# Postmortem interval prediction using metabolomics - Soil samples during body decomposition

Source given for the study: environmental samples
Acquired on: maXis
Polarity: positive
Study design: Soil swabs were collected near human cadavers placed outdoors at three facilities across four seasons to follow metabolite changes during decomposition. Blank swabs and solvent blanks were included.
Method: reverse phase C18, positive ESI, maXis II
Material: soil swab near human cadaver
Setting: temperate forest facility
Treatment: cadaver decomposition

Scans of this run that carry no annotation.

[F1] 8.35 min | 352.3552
88.107(4%)
88.121(9%)
97.099(5%)
100.063(4%)
111.115(6%)
123.114(6%)
142.118(4%)
143.074(6%)
173.131(6%)
183.144(3%)
184.167(4%)
241.272(5%)
249.140(4%)
254.242(6%)
296.335(3%)
312.330(7%)
333.309(3%)
352.352(100%)

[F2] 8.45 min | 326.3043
163.063(15%)
165.093(20%)
167.071(26%)
171.090(15%)
195.105(21%)
209.153(5%)
241.197(19%)
247.244(13%)
256.257(30%)
256.276(18%)
293.190(15%)
307.206(7%)
324.249(23%)
324.316(100%)
326.303(66%)

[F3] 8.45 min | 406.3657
95.078(5%)
123.121(7%)
124.115(6%)
125.114(7%)
173.113(5%)
231.137(8%)
234.149(7%)
277.287(6%)
280.271(5%)
360.323(5%)
381.299(9%)
386.347(9%)
387.846(6%)
388.297(6%)
390.197(6%)
394.791(6%)
404.335(9%)
406.365(100%)

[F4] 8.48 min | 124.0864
123.081(10%)
124.086(100%)
124.205(4%)

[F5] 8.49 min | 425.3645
143.112(21%)
149.118(18%)
161.135(16%)
163.077(16%)
180.991(100%)
191.186(17%)
217.190(19%)
241.107(18%)
264.180(18%)
265.262(21%)
283.251(20%)
293.250(16%)
337.252(17%)
397.353(16%)
407.345(85%)
408.349(71%)
423.316(18%)
423.363(25%)

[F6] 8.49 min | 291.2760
90.942(6%)
151.113(6%)
189.119(12%)
261.227(11%)
275.211(11%)
291.273(100%)

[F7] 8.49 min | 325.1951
83.054(85%)
98.991(100%)
110.093(42%)
137.065(73%)
197.077(97%)
213.163(58%)
243.154(61%)
266.243(60%)
291.205(67%)
293.220(48%)
306.174(49%)
307.268(81%)
323.191(61%)
323.317(49%)

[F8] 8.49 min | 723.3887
236.148(53%)
237.144(7%)
310.235(8%)
321.237(8%)
351.352(7%)
472.341(8%)
473.363(8%)
485.384(8%)
486.354(13%)
521.285(8%)
537.176(8%)
663.441(7%)
667.330(13%)
706.557(35%)
707.557(18%)
719.511(7%)
721.443(8%)
723.398(100%)

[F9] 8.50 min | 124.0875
96.867(5%)
124.086(100%)

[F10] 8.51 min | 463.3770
105.070(5%)
127.074(11%)
139.065(14%)
167.069(8%)
177.090(10%)
182.160(8%)
203.137(6%)
289.198(6%)
301.288(6%)
317.245(100%)
318.195(7%)
318.251(34%)
389.385(7%)
401.336(12%)
417.363(9%)
445.364(29%)
447.382(5%)
463.379(100%)

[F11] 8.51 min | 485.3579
111.076(3%)
165.097(3%)
168.147(3%)
169.168(4%)
202.138(3%)
213.145(3%)
229.124(3%)
293.181(3%)
297.247(3%)
301.162(5%)
449.349(3%)
451.324(3%)
468.342(4%)
482.357(3%)
482.417(3%)
483.312(4%)
483.362(7%)
485.361(100%)

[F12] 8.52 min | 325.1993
97.070(16%)
139.105(12%)
194.063(8%)
215.880(7%)
239.139(3%)
241.226(14%)
269.126(7%)
295.230(9%)
323.295(11%)
323.328(10%)
325.196(100%)

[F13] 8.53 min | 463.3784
127.074(5%)
138.062(4%)
139.073(13%)
177.075(4%)
177.091(5%)
317.249(31%)
318.242(7%)
319.302(6%)
335.325(6%)
347.330(5%)
373.320(4%)
401.296(5%)
417.330(6%)
417.374(8%)
419.348(4%)
445.348(16%)
461.352(10%)
463.376(100%)

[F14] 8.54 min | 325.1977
119.088(19%)
186.189(13%)
264.163(4%)
266.984(9%)
293.203(11%)
307.234(10%)
325.193(100%)

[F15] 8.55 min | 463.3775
127.075(15%)
139.077(23%)
161.135(11%)
177.083(13%)
183.069(14%)
271.205(10%)
317.240(20%)
332.301(18%)
373.306(10%)
403.373(12%)
409.294(9%)
445.363(15%)
446.374(14%)
447.342(14%)
447.378(10%)
447.410(11%)
461.352(25%)
463.384(100%)

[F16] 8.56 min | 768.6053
236.150(90%)
456.367(15%)
472.357(10%)
474.379(57%)
475.378(11%)
628.471(11%)
629.486(12%)
668.509(13%)
732.507(10%)
732.590(20%)
748.573(20%)
749.592(15%)
750.578(30%)
751.596(11%)
766.433(11%)
766.515(22%)
766.587(49%)
768.599(100%)

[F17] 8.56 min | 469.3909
95.086(7%)
98.966(6%)
107.049(8%)
111.022(7%)
113.061(8%)
113.081(6%)
135.086(6%)
135.113(6%)
177.113(7%)
191.185(6%)
195.107(6%)
196.138(6%)
380.367(6%)
409.384(6%)
425.347(7%)
451.355(6%)
467.360(13%)
469.386(100%)

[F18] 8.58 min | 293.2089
95.088(15%)
123.076(17%)
139.061(30%)
145.068(21%)
151.092(20%)
159.114(17%)
169.102(20%)
178.115(22%)
179.145(24%)
212.175(22%)
217.140(16%)
223.139(23%)
224.134(27%)
275.204(24%)
277.220(18%)
291.169(17%)
291.283(17%)
293.207(100%)

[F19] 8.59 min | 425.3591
95.087(6%)
99.077(7%)
109.105(5%)
135.051(7%)
163.149(5%)
164.149(5%)
177.163(5%)
180.997(10%)
181.122(5%)
215.167(8%)
293.104(9%)
293.292(5%)
309.241(6%)
311.223(5%)
367.174(9%)
423.330(5%)
423.358(8%)
425.362(100%)

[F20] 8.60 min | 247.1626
107.062(14%)
124.089(100%)
177.171(15%)
206.147(11%)
222.223(5%)
247.166(22%)

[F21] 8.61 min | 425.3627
125.132(27%)
133.098(23%)
161.101(25%)
162.121(31%)
180.993(40%)
184.137(27%)
189.164(32%)
215.167(31%)
227.135(23%)
231.143(27%)
254.215(22%)
297.239(23%)
311.243(23%)
380.282(26%)
423.255(36%)
423.376(24%)
423.816(28%)
425.361(100%)

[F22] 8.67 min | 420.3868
95.048(9%)
138.126(39%)
157.099(12%)
173.103(11%)
173.133(40%)
174.128(14%)
175.147(10%)
177.164(12%)
184.127(12%)
198.957(10%)
199.150(13%)
217.155(100%)
231.173(15%)
244.177(9%)
245.191(9%)
320.246(9%)
325.255(14%)
403.328(17%)

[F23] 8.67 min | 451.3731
105.023(18%)
129.086(13%)
137.132(21%)
142.121(13%)
149.063(62%)
151.112(13%)
161.134(51%)
162.136(13%)
169.086(15%)
179.140(100%)
197.150(55%)
215.168(28%)
219.213(22%)
237.222(60%)
283.262(86%)
284.267(26%)
449.355(15%)
451.371(54%)

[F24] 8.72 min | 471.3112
89.109(18%)
136.130(17%)
149.056(28%)
176.053(16%)
191.135(15%)
210.149(27%)
263.240(17%)
293.269(18%)
309.254(20%)
317.309(14%)
334.208(15%)
385.342(15%)
437.352(18%)
451.309(17%)
453.385(15%)
469.327(15%)
469.386(16%)
471.314(100%)

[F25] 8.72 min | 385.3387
95.091(25%)
105.067(19%)
137.123(20%)
145.104(16%)
157.092(16%)
161.138(29%)
178.139(21%)
183.168(20%)
234.236(20%)
247.242(17%)
248.256(18%)
260.242(18%)
263.237(20%)
367.349(31%)
368.341(21%)
369.297(17%)
383.331(41%)
385.341(100%)

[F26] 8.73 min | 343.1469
105.031(30%)
123.083(21%)
163.075(100%)
164.081(12%)
195.116(12%)
263.204(16%)
283.208(14%)
326.266(13%)
341.273(19%)

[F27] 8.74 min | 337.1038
163.153(3%)
241.220(2%)
282.256(2%)
282.285(2%)
291.245(2%)
320.205(2%)
321.302(2%)
335.111(2%)
335.193(1%)
335.253(1%)
335.332(2%)
337.104(100%)

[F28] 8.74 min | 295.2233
95.085(20%)
122.955(24%)
135.107(24%)
153.090(27%)
183.095(35%)
189.116(50%)
209.113(25%)
213.095(19%)
239.138(20%)
259.199(20%)
276.205(20%)
277.182(17%)
277.215(100%)
278.214(25%)
279.232(23%)
293.232(18%)
293.249(19%)
295.220(60%)

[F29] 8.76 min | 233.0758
141.055(100%)
214.832(28%)

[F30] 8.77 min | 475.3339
101.048(17%)
149.062(74%)
161.134(19%)
163.046(15%)
164.081(17%)
185.130(15%)
211.091(18%)
245.174(25%)
247.245(16%)
266.114(17%)
309.232(15%)
309.267(100%)
310.279(24%)
332.296(18%)
430.407(16%)
457.422(27%)
473.318(25%)
473.377(23%)

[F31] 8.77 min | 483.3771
95.045(7%)
107.092(6%)
139.067(9%)
145.063(6%)
149.129(6%)
208.205(15%)
232.123(7%)
264.268(11%)
265.275(10%)
320.320(7%)
418.311(7%)
423.349(10%)
463.413(6%)
464.448(14%)
465.374(8%)
465.469(10%)
481.356(8%)
483.373(100%)

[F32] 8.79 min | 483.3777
107.062(8%)
173.119(8%)
177.160(12%)
185.184(10%)
191.182(7%)
211.212(8%)
224.240(7%)
254.247(10%)
264.261(8%)
277.141(8%)
381.201(8%)
446.377(8%)
446.446(7%)
464.414(12%)
464.457(9%)
465.437(10%)
481.411(9%)
483.381(100%)

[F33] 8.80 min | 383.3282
133.102(10%)
135.099(12%)
147.103(12%)
151.115(11%)
157.093(9%)
161.085(10%)
161.103(12%)
183.105(9%)
187.151(9%)
195.124(11%)
199.148(10%)
217.162(9%)
221.218(9%)
285.249(12%)
366.242(9%)
367.331(23%)
381.316(9%)
383.326(100%)

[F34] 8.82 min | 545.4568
95.088(20%)
111.079(15%)
165.093(98%)
169.085(26%)
193.105(23%)
205.124(15%)
255.229(16%)
261.146(16%)
267.152(18%)
268.155(22%)
291.198(41%)
401.372(20%)
429.366(33%)
430.358(32%)
447.387(48%)
527.441(18%)
543.406(63%)
545.456(100%)

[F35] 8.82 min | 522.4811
123.074(5%)
197.128(6%)
205.156(6%)
222.195(5%)
223.175(7%)
240.234(67%)
276.263(9%)
296.259(8%)
396.366(6%)
406.417(9%)
487.412(6%)
488.682(5%)
503.383(6%)
519.362(5%)
519.409(6%)
519.447(6%)
520.406(10%)
522.483(100%)

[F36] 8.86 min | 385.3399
95.087(40%)
105.058(42%)
121.056(42%)
123.118(47%)
135.120(49%)
149.132(43%)
165.102(40%)
171.116(34%)
173.134(40%)
193.181(61%)
215.177(39%)
255.201(39%)
287.226(39%)
300.266(45%)
367.309(51%)
367.346(98%)
368.327(41%)
383.303(100%)

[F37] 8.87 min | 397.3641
95.086(19%)
97.103(11%)
98.957(9%)
119.082(6%)
153.168(7%)
169.157(10%)
171.173(8%)
175.138(6%)
179.145(7%)
221.111(6%)
239.237(6%)
277.269(6%)
291.289(11%)
291.312(10%)
309.226(7%)
309.315(100%)
310.317(38%)
395.366(17%)

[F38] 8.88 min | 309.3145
95.084(47%)
96.091(42%)
109.094(69%)
139.115(43%)
155.144(31%)
165.175(64%)
169.128(41%)
183.174(50%)
184.138(36%)
197.187(31%)
211.175(38%)
221.232(45%)
275.181(35%)
278.202(37%)
291.196(100%)
291.314(63%)
293.205(49%)
295.213(35%)

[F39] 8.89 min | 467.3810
95.085(38%)
137.132(20%)
139.071(18%)
165.137(24%)
177.844(19%)
185.125(19%)
191.163(37%)
191.183(30%)
193.197(18%)
203.170(29%)
217.188(60%)
218.177(25%)
245.217(50%)
271.240(20%)
407.380(39%)
425.331(23%)
449.363(20%)
467.383(100%)

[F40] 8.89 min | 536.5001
97.094(13%)
181.156(12%)
219.196(13%)
235.193(19%)
254.234(17%)
263.214(13%)
275.131(14%)
279.155(14%)
282.263(38%)
296.147(14%)
311.271(13%)
359.216(12%)
518.485(22%)
519.491(19%)
534.394(13%)
534.421(21%)
534.464(24%)
536.495(100%)

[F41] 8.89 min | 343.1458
163.047(19%)
163.073(100%)
164.081(3%)
242.157(13%)
247.237(17%)
309.213(19%)
341.174(6%)
341.228(14%)
341.263(8%)
341.294(12%)
341.357(56%)

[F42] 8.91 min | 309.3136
97.031(18%)
97.093(15%)
97.104(14%)
98.106(14%)
109.097(21%)
123.123(17%)
127.114(19%)
137.130(15%)
138.119(16%)
155.109(16%)
169.123(15%)
183.175(15%)
205.107(15%)
273.180(17%)
291.154(17%)
291.241(18%)
293.197(19%)
309.316(100%)

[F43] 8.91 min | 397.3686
109.098(21%)
112.119(11%)
125.130(11%)
133.101(11%)
173.126(10%)
183.169(18%)
199.104(12%)
216.179(14%)
291.296(24%)
292.305(14%)
299.157(14%)
309.311(100%)
309.372(10%)
310.309(13%)
338.094(11%)
367.296(12%)
377.338(10%)
395.366(23%)

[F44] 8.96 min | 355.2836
97.099(12%)
207.064(17%)
215.185(14%)
222.040(11%)
222.061(10%)
284.291(9%)
295.097(16%)
298.277(13%)
338.295(8%)
353.185(17%)
353.274(17%)
355.280(100%)

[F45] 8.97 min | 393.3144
95.087(7%)
133.091(9%)
171.116(8%)
173.078(8%)
229.163(11%)
242.174(8%)
247.244(8%)
253.160(13%)
253.198(8%)
267.108(8%)
268.179(52%)
269.150(7%)
269.180(22%)
279.217(10%)
289.292(7%)
307.256(7%)
333.267(16%)
393.310(100%)

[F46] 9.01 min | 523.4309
95.084(58%)
107.085(23%)
163.145(58%)
177.053(23%)
181.161(27%)
182.163(26%)
187.148(36%)
223.173(43%)
241.188(66%)
242.185(23%)
266.277(39%)
350.341(43%)
445.404(23%)
463.402(45%)
487.406(37%)
488.395(24%)
505.428(100%)
506.440(35%)

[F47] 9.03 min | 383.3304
97.105(34%)
111.120(30%)
121.065(100%)
122.073(36%)
125.137(30%)
137.142(39%)
161.101(39%)
173.137(36%)
193.187(41%)
217.167(31%)
234.192(46%)
252.195(32%)
261.228(30%)
273.207(36%)
285.196(37%)
367.346(30%)
381.194(34%)
381.350(72%)

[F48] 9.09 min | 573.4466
113.066(4%)
204.097(4%)
249.131(5%)
261.114(5%)
289.218(5%)
291.197(6%)
292.124(6%)
292.199(11%)
300.272(4%)
319.225(11%)
365.145(9%)
365.335(4%)
390.333(4%)
447.266(7%)
552.487(5%)
559.505(5%)
571.412(8%)
573.446(100%)

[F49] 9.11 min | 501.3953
95.087(12%)
109.107(12%)
135.113(9%)
163.030(11%)
163.051(20%)
163.076(64%)
189.095(10%)
261.053(10%)
295.229(13%)
323.286(31%)
324.231(10%)
358.335(12%)
460.560(10%)
477.407(9%)
483.432(12%)
493.481(14%)
499.336(60%)
501.390(100%)

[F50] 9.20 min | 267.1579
149.131(67%)
221.101(56%)
223.199(88%)
227.142(67%)
233.188(86%)
249.124(100%)
251.197(96%)
265.142(70%)
265.171(100%)

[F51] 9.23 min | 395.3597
81.065(23%)
105.068(29%)
123.116(48%)
133.103(44%)
145.101(24%)
159.114(100%)
161.129(25%)
192.188(23%)
195.118(29%)
227.166(29%)
247.236(24%)
302.265(23%)
365.292(26%)
369.333(26%)
375.310(30%)
393.187(42%)
393.281(24%)
393.307(33%)

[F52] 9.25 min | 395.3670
97.104(47%)
149.134(45%)
159.118(88%)
160.122(46%)
165.120(37%)
175.113(59%)
176.147(46%)
189.148(36%)
195.035(55%)
216.175(95%)
241.201(100%)
242.167(38%)
268.153(53%)
297.264(63%)
329.186(37%)
354.330(50%)
378.314(52%)
393.414(38%)

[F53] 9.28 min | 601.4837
124.075(31%)
175.131(28%)
187.143(37%)
205.189(28%)
239.157(26%)
299.236(27%)
305.294(29%)
313.158(25%)
317.203(28%)
319.223(100%)
320.196(33%)
320.226(61%)
344.276(31%)
365.085(35%)
365.142(92%)
447.281(26%)
598.509(28%)
599.467(84%)

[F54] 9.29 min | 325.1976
97.097(9%)
149.075(13%)
211.086(17%)
269.142(4%)
285.258(8%)
293.197(17%)
307.254(17%)
323.204(22%)
325.195(100%)

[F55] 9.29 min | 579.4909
123.124(28%)
149.143(19%)
183.122(23%)
183.144(46%)
184.148(22%)
212.164(21%)
233.218(20%)
251.234(20%)
277.217(44%)
278.186(30%)
279.219(72%)
280.234(28%)
295.197(18%)
295.226(31%)
296.259(64%)
297.243(100%)
298.240(27%)
579.483(29%)

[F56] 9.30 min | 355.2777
181.122(10%)
181.156(9%)
277.215(15%)
339.240(5%)
353.272(7%)
355.277(100%)

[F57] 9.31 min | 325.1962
195.131(23%)
199.043(10%)
236.145(11%)
307.267(22%)
309.198(31%)
323.188(11%)
325.193(100%)

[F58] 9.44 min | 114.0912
95.060(5%)
114.092(100%)

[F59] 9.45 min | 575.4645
97.097(4%)
109.094(4%)
195.101(4%)
201.085(4%)
231.210(4%)
265.253(8%)
277.221(14%)
279.232(8%)
291.207(6%)
295.192(5%)
295.227(7%)
296.276(8%)
319.215(18%)
320.239(8%)
337.049(4%)
337.110(8%)
441.376(5%)
575.462(100%)

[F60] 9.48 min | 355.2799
189.066(100%)
216.054(56%)
235.119(44%)
353.090(62%)

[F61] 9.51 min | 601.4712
117.078(5%)
175.123(3%)
227.201(7%)
233.168(6%)
260.224(4%)
261.108(4%)
271.182(6%)
283.220(3%)
283.261(5%)
317.187(5%)
319.170(4%)
319.215(15%)
320.219(4%)
321.243(4%)
365.131(6%)
415.363(3%)
599.474(4%)
601.478(100%)

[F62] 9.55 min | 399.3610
109.066(45%)
153.066(22%)
177.165(14%)
241.204(22%)
257.231(15%)
267.123(27%)
273.233(22%)
300.166(22%)
329.205(14%)
330.299(15%)
338.318(18%)
341.359(15%)
344.184(15%)
352.292(21%)
381.340(23%)
382.315(16%)
397.344(24%)
399.365(100%)

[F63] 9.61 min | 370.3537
119.088(27%)
133.104(43%)
135.121(34%)
161.137(29%)
202.165(20%)
206.199(23%)
215.184(22%)
229.190(23%)
233.213(24%)
235.232(38%)
243.060(20%)
244.211(19%)
257.224(29%)
273.234(20%)
314.272(18%)
333.172(22%)
368.346(22%)
370.357(100%)

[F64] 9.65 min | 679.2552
283.251(10%)
284.263(5%)
336.972(4%)
337.099(54%)
338.109(19%)
365.134(100%)
366.022(6%)
366.072(4%)
366.137(37%)
367.149(4%)
383.335(4%)
676.587(9%)
677.621(6%)

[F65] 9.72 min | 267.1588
209.074(100%)
249.118(32%)

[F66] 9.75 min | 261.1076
201.102(2%)
244.119(3%)
261.108(100%)

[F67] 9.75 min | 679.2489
117.097(4%)
281.245(3%)
283.258(14%)
337.105(48%)
338.094(6%)
338.116(9%)
365.081(12%)
365.134(100%)
366.122(25%)
367.141(6%)
676.607(9%)
677.474(5%)
677.515(5%)

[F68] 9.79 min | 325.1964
136.999(80%)
261.902(100%)
267.112(100%)
267.160(22%)
310.316(67%)

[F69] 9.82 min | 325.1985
109.097(9%)
143.110(10%)
219.123(9%)
261.892(6%)
279.887(13%)
284.870(10%)
307.258(24%)
308.252(10%)
312.356(21%)
323.147(10%)
323.234(8%)
325.200(100%)

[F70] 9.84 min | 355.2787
95.086(17%)
169.100(10%)
209.125(17%)
264.147(9%)
299.900(4%)
313.026(11%)
329.875(5%)
339.317(7%)
353.139(12%)
355.281(100%)

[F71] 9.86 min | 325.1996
190.867(51%)
276.737(36%)
277.223(78%)
279.264(73%)
305.142(78%)
307.252(100%)
323.180(64%)

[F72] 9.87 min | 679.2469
337.104(54%)
338.107(6%)
339.110(4%)
365.134(100%)
366.056(4%)
366.138(19%)
367.138(5%)

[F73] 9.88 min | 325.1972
149.116(8%)
158.965(5%)
307.155(5%)
307.252(10%)
325.194(100%)

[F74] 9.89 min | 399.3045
225.166(10%)
235.048(12%)
241.188(5%)
270.134(8%)
338.086(11%)
397.194(8%)
399.307(100%)
